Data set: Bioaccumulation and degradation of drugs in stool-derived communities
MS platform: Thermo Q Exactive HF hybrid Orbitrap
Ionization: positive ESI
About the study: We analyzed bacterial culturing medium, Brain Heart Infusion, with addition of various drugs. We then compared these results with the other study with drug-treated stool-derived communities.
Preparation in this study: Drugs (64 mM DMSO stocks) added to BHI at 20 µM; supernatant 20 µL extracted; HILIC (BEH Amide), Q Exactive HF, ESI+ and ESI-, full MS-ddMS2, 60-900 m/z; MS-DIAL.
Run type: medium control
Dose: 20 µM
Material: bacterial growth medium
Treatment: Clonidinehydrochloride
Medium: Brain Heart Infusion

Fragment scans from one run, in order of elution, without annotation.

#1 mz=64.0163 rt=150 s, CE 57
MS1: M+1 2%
[55.1158,100%],
[60.3011,80%]

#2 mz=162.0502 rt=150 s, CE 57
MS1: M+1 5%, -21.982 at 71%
[60.0812,2%],
[85.0289,1%],
[102.0914,1%],
[103.0389,2%],
[162.0502,100%]

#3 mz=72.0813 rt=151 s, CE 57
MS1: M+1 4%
[53.0392,5%],
[55.0548,100%],
[56.0501,10%],
[57.0579,45%],
[72.0813,68%]

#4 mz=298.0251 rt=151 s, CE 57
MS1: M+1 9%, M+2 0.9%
[162.0502,100%],
[230.0376,2%]

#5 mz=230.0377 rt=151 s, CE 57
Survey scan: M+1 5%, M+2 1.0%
[70.0655,1%],
[162.0501,100%]

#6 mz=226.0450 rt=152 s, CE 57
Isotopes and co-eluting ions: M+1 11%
[70.0656,1%],
[110.0710,1%],
[117.9878,1%],
[122.0252,1%],
[226.0451,100%]

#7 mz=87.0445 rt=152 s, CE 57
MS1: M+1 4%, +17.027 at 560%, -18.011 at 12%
[69.0341,1%],
[70.0374,11%],
[87.0445,100%]

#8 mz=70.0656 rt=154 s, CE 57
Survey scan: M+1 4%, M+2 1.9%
[68.0500,2%],
[70.0656,100%]

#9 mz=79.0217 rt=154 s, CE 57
[61.0112,24%],
[62.0190,7%],
[62.9904,4%],
[63.9983,100%],
[79.0217,100%]

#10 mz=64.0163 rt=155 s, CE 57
[51.8931,92%],
[52.8103,91%],
[53.4462,91%],
[53.6827,100%],
[55.9601,91%],
[57.3917,89%],
[58.5741,88%],
[58.5923,82%],
[58.8438,96%],
[59.1947,95%],
[60.3155,88%],
[60.6656,80%],
[61.5353,81%],
[62.0804,94%]

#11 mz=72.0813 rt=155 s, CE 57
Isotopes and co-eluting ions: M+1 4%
[53.0392,5%],
[55.0548,100%],
[56.0501,11%],
[57.0579,44%],
[72.0813,68%]

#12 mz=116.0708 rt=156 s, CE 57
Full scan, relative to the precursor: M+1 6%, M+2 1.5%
[70.0657,100%],
[116.0709,12%]
